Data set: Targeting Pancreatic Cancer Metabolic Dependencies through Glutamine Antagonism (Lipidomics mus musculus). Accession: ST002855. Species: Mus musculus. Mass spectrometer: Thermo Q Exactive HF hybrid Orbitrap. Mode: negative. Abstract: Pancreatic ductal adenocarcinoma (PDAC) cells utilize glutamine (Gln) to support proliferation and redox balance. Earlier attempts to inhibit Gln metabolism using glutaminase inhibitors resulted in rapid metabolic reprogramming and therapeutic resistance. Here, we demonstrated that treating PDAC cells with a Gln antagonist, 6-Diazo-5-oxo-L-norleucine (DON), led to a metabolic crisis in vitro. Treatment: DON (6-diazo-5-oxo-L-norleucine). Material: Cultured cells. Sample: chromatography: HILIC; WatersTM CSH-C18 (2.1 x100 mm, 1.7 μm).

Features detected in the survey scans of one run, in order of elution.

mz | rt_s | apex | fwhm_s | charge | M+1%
532.3023 | 207 | 8.4e3 | 8 | - | -
553.8750 | 208 | 1.9e4 | 5 | - | -
357.2222 | 208 | 1.4e4 | 8 | 1 | 36
491.2953 | 208 | 1.1e4 | 9 | 1 | 39
395.1247 | 208 | 1.1e4 | 10 | - | -
576.9734 | 208 | 7.4e3 | 28 | - | -
407.1876 | 208 | 7.1e3 | 33 | - | -
623.2962 | 208 | 7.0e3 | 6 | - | -
539.8593 | 208 | 6.1e3 | 10 | - | -
552.3670 | 208 | 6.0e3 | 7 | - | -
481.3640 | 209 | 6.4e4 | 6 | 1 | 27
358.9948 | 209 | 4.4e4 | 13 | 1 | 13
491.3590 | 209 | 3.5e4 | 6 | 1 | 27
457.3202 | 209 | 3.4e4 | 6 | 1 | 35
440.9979 | 209 | 2.6e4 | 14 | 3 | 95
449.3123 | 209 | 2.5e4 | 6 | - | -
393.2852 | 209 | 2.0e4 | 10 | 1 | 28
869.7357 | 209 | 1.8e4 | 5 | 1 | 64
455.0135 | 209 | 1.7e4 | 13 | 1 | 15
419.3197 | 209 | 1.7e4 | 8 | 1 | 38
430.3011 | 209 | 1.6e4 | 6 | - | -
739.4434 | 209 | 1.6e4 | 5 | 1 | 54
674.6093 | 209 | 1.6e4 | 6 | 1 | 30
516.3361 | 209 | 1.5e4 | 6 | - | -
606.3059 | 209 | 1.5e4 | 9 | 1 | 54
581.3261 | 209 | 1.4e4 | 6 | 1 | 51
660.5941 | 209 | 1.4e4 | 6 | 1 | 34
494.9697 | 209 | 1.4e4 | 18 | - | -
523.0010 | 209 | 1.3e4 | 12 | - | -
587.5076 | 209 | 1.3e4 | 6 | 1 | 41
494.3848 | 209 | 1.2e4 | 5 | - | -
421.2990 | 209 | 1.2e4 | 8 | - | -
480.3692 | 209 | 1.1e4 | 6 | - | -
620.3211 | 209 | 1.1e4 | 8 | - | -
493.0521 | 209 | 1.1e4 | 6 | - | -
497.3594 | 209 | 1.1e4 | 4 | - | -
409.2446 | 209 | 1.1e4 | 10 | - | -
373.0450 | 209 | 1.1e4 | 9 | - | -
628.3808 | 209 | 1.1e4 | 6 | - | -
358.1512 | 209 | 9.9e3 | 12 | - | -
682.5417 | 209 | 9.8e3 | 5 | - | -
352.2128 | 209 | 9.8e3 | 9 | - | -
440.2836 | 209 | 9.8e3 | 6 | - | -
477.3920 | 209 | 9.2e3 | 6 | - | -
614.3652 | 209 | 9.1e3 | 6 | - | -
407.2833 | 209 | 9.1e3 | 6 | - | -
447.0639 | 209 | 9.0e3 | 9 | - | -
519.3106 | 209 | 8.9e3 | 9 | - | -
502.3206 | 209 | 8.5e3 | 6 | - | -
371.0656 | 209 | 8.0e3 | 9 | - | -
393.2941 | 209 | 7.9e3 | 30 | - | -
546.3777 | 209 | 7.8e3 | 6 | - | -
432.2981 | 209 | 7.5e3 | 6 | - | -
558.3287 | 209 | 7.3e3 | 6 | - | -
698.9113 | 209 | 7.0e3 | 14 | - | -
488.3164 | 209 | 6.8e3 | 8 | - | -
502.3303 | 209 | 6.7e3 | 6 | - | -
516.3456 | 209 | 6.5e3 | 6 | - | -
351.0836 | 209 | 6.4e3 | 6 | - | -
358.9459 | 209 | 6.0e3 | 9 | - | -
409.2359 | 211 | 1.2e4 | 5 | - | -
387.0260 | 211 | 1.1e4 | 9 | - | -
362.1586 | 211 | 1.1e4 | 12 | - | -
412.9667 | 211 | 1.1e4 | 18 | - | -
401.2907 | 211 | 9.6e3 | 5 | - | -
412.2103 | 211 | 8.4e3 | 6 | - | -
394.1482 | 211 | 8.4e3 | 16 | 1 | 37
696.5577 | 211 | 8.3e3 | 6 | 1 | 68
521.2751 | 211 | 7.9e3 | 8 | - | -
434.3387 | 211 | 7.2e3 | 9 | - | -
455.2504 | 211 | 6.9e3 | 9 | - | -
397.1080 | 211 | 6.1e3 | 13 | - | -
425.2910 | 212 | 4.1e4 | 6 | 1 | 27
463.3070 | 212 | 1.2e4 | 8 | - | -
367.1503 | 212 | 9.9e3 | 30 | - | -
393.2952 | 212 | 8.8e3 | 9 | - | -
469.2660 | 212 | 6.5e3 | 20 | - | -
590.9889 | 212 | 6.1e3 | 14 | - | -
397.1842 | 213 | 4.6e4 | 7 | 1 | 24
415.2622 | 213 | 2.4e4 | 7 | 1 | 25
554.5156 | 213 | 8.3e3 | 5 | - | -
468.9705 | 213 | 6.1e3 | 15 | - | -
554.3829 | 217 | 6.7e3 | 7 | 1 | 26
568.3626 | 219 | 4.5e4 | 7 | 1 | 31
367.2279 | 219 | 3.5e4 | 7 | 1 | 24
397.2749 | 219 | 2.7e4 | 7 | 1 | 24
650.3660 | 219 | 1.8e4 | 7 | 1 | 34
508.3407 | 219 | 1.7e4 | 5 | 1 | 26
664.3817 | 219 | 1.1e4 | 7 | 1 | 34
585.3528 | 219 | 8.5e3 | 7 | - | -
558.3336 | 219 | 7.8e3 | 7 | - | -
732.3694 | 219 | 6.9e3 | 7 | 1 | 48
472.2348 | 220 | 6.2e4 | 7 | 1 | 31
379.2643 | 220 | 3.1e4 | 5 | 1 | 26
443.2958 | 221 | 3.6e4 | 7 | 1 | 32
608.3943 | 223 | 2.1e4 | 7 | 1 | 35
501.3144 | 223 | 1.2e4 | 9 | - | -
433.3173 | 225 | 5.6e4 | 7 | 1 | 27
409.2729 | 225 | 3.5e4 | 7 | 1 | 25
419.3018 | 225 | 2.4e4 | 7 | 1 | 26
